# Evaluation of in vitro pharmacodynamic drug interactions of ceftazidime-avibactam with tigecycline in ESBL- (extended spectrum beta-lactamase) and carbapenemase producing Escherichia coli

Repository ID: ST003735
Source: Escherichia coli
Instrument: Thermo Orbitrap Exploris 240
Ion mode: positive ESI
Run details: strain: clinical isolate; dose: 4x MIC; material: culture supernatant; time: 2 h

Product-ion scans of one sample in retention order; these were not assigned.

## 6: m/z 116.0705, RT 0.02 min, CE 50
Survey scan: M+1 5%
# peak_mz|I(rel)
70.0651|100
116.0706|23

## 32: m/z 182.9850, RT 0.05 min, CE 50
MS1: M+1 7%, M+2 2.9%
# peak_mz|I(rel)
56.9422|65
70.0652|92
72.0807|74
82.9125|31
84.0446|50
84.0804|35
97.9688|69
113.9636|100
132.9661|33
145.0365|33

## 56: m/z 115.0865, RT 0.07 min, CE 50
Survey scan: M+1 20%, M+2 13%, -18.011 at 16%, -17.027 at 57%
# peak_mz|I(rel)
70.0650|100
97.0758|2
115.0862|12

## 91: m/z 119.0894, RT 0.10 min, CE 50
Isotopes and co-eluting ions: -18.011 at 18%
# peak_mz|I(rel)
56.0576|29
62.9276|21
73.0840|100
74.0600|42

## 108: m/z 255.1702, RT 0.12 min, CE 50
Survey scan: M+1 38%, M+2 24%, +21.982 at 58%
# peak_mz|I(rel)
70.0652|100
83.1129|33
86.0964|58
177.0535|28
210.1325|35

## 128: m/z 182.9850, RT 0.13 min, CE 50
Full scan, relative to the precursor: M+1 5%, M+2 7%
# peak_mz|I(rel)
56.9421|48
70.0651|100
72.0808|58
84.0444|53
97.9688|59
113.9637|40
169.2143|29

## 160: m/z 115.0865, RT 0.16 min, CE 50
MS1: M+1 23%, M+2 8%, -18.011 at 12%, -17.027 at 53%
# peak_mz|I(rel)
59.0474|3
70.0650|100
91.9615|2
97.0761|4
115.0869|8

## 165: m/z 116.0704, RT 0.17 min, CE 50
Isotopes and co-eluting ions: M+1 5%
# peak_mz|I(rel)
70.0650|100
116.0705|24

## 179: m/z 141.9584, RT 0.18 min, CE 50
# peak_mz|I(rel)
70.0651|100
96.0806|33
114.0914|18

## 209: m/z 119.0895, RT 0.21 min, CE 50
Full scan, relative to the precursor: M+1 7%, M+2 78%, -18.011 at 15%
# peak_mz|I(rel)
65.8490|27
73.0841|100
91.0541|28
92.3780|24

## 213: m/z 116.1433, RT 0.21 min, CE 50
# peak_mz|I(rel)
70.0650|100

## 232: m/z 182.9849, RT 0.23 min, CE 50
# peak_mz|I(rel)
70.0652|67
72.0808|100
84.0444|71
84.0801|43
132.0395|37

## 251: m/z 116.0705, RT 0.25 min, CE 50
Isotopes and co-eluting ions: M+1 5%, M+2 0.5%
# peak_mz|I(rel)
70.0651|100
116.0706|23

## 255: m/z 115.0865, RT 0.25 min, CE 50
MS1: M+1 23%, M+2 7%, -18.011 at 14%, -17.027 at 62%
# peak_mz|I(rel)
70.0651|100
70.9179|2
94.0820|2
115.0868|8

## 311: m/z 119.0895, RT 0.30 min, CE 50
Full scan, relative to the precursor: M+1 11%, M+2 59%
# peak_mz|I(rel)
56.0578|23
73.0840|100
74.0601|28
77.1109|23

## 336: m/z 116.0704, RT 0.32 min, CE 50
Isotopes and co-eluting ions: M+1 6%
# peak_mz|I(rel)
70.0650|100
116.0705|24

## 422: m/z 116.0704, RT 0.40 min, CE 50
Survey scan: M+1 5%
# peak_mz|I(rel)
70.0650|100
116.0705|25

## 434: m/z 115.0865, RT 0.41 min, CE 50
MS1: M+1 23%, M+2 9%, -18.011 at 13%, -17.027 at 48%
# peak_mz|I(rel)
42.2907|2
50.5394|3
70.0650|100
75.2496|3
95.1846|2
97.0761|3
115.0864|12

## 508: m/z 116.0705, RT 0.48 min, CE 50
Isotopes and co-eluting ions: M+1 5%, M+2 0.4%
# peak_mz|I(rel)
70.0650|100
116.0705|23

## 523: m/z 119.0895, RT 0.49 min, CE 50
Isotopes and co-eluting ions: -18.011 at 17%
# peak_mz|I(rel)
72.0810|40
73.0842|100
80.1988|27
85.4596|27
89.1294|29
93.9200|29

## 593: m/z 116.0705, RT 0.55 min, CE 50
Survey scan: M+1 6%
# peak_mz|I(rel)
70.0650|100
116.0705|23

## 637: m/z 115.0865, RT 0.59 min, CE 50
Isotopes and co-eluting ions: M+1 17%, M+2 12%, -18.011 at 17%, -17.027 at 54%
# peak_mz|I(rel)
41.2424|2
54.6764|3
66.1576|2
67.4015|2
70.0650|100
87.2357|3
97.0760|3
115.0868|10

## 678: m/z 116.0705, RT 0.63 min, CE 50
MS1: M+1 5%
# peak_mz|I(rel)
70.0650|100
116.0705|24

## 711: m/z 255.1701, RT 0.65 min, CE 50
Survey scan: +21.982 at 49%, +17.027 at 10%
# peak_mz|I(rel)
70.0651|100
86.0958|51
210.1314|58
255.1718|91

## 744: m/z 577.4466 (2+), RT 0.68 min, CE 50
# peak_mz|I(rel)
137.3766|19
167.8870|19
228.3985|34
228.4299|100
831.3129|20
950.9966|22

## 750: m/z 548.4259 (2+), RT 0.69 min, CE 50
# peak_mz|I(rel)
173.1537|64
191.4749|55
228.4235|100
661.3033|58

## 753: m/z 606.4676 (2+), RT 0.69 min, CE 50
# peak_mz|I(rel)
228.4178|100
251.0463|8
270.0213|7
327.0794|63
383.1428|27
439.2048|27
495.2647|47
906.5585|6

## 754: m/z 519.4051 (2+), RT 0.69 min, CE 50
# peak_mz|I(rel)
109.3422|19
117.2332|19
149.0450|63
228.4267|100
235.0085|25
281.0508|24
283.0318|31
299.0613|48
622.6526|22
866.0109|23

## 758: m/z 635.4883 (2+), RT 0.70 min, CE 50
# peak_mz|I(rel)
142.8109|60
170.2911|64
227.0657|55
228.4255|100
554.4597|52
892.4061|62

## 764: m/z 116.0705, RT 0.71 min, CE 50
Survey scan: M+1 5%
# peak_mz|I(rel)
70.0650|100
116.0705|23

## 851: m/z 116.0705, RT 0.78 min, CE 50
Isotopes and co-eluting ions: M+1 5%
# peak_mz|I(rel)
70.0650|100
116.0705|24

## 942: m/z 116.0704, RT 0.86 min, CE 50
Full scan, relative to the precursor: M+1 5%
# peak_mz|I(rel)
70.0651|100
116.0705|21

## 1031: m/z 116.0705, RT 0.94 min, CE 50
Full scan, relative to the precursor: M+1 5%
# peak_mz|I(rel)
70.0650|100
116.0705|23

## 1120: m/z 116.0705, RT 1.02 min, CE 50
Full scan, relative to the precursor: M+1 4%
# peak_mz|I(rel)
70.0650|100
116.0705|22

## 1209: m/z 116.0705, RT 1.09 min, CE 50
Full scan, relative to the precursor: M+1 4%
# peak_mz|I(rel)
70.0651|100
116.0706|21

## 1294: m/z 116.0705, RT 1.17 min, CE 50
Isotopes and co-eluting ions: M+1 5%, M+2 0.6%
# peak_mz|I(rel)
70.0650|100
116.0705|24

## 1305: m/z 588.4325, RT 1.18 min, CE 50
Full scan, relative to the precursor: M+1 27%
# peak_mz|I(rel)
70.0651|54
86.0964|100
117.1572|36
316.6736|35
400.1258|39
559.0826|35

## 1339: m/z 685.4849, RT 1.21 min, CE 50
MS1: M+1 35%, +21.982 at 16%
# peak_mz|I(rel)
86.0966|82
183.1492|100
211.1440|49
342.2413|38

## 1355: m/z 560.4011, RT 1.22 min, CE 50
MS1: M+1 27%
# peak_mz|I(rel)
72.0808|100
202.1647|37
208.9459|37
263.0855|34

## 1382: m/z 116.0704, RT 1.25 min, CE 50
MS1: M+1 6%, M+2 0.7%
# peak_mz|I(rel)
70.0651|100
116.0706|23

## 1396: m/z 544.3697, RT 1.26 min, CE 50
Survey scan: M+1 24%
# peak_mz|I(rel)
64.7258|18
70.0651|62
72.0803|21
86.0965|24
135.6530|17
228.4238|100

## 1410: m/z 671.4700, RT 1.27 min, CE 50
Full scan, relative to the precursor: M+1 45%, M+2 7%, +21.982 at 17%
# peak_mz|I(rel)
72.0809|54
86.0967|79
87.0613|43
116.0702|32
169.1338|100
183.1493|79
197.1274|50
211.1439|46
211.9101|33
328.2203|38
498.0737|35
557.9720|35

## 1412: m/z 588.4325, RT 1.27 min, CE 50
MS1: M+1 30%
# peak_mz|I(rel)
86.0965|100
97.9006|48
100.8751|50
101.9566|70

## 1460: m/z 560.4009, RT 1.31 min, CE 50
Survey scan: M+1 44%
# peak_mz|I(rel)
68.3470|13
73.9086|11
77.0286|11
101.2567|11
228.3953|18
228.4255|100
367.7387|13

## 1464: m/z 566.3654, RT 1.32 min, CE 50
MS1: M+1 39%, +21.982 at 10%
# peak_mz|I(rel)
104.9347|96
182.9729|79
354.3040|84
388.8596|100

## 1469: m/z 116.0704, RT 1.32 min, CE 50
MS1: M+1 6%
# peak_mz|I(rel)
70.0651|100
116.0706|23

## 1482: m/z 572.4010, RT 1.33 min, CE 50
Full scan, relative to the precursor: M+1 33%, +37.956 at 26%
# peak_mz|I(rel)
70.0651|100
72.0806|33
86.0966|61
234.8619|43

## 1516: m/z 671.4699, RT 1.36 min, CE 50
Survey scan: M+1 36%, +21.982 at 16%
# peak_mz|I(rel)
86.0966|86
169.1338|100
193.9110|74
197.1300|94
320.8333|73
521.8267|68
656.8099|78

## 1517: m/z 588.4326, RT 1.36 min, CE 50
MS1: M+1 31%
# peak_mz|I(rel)
86.0963|33
86.7990|23
94.2561|19
125.7580|26
208.6569|22
228.4182|100
228.4395|21
243.1759|26
355.4910|18

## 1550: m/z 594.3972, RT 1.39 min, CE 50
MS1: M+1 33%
# peak_mz|I(rel)
195.5783|8
228.4177|100
337.0162|9
376.7633|9
535.4482|9

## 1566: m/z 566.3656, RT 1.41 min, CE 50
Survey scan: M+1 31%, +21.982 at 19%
# peak_mz|I(rel)
64.2666|15
228.3979|34
228.4289|100
310.3106|23
311.5733|22
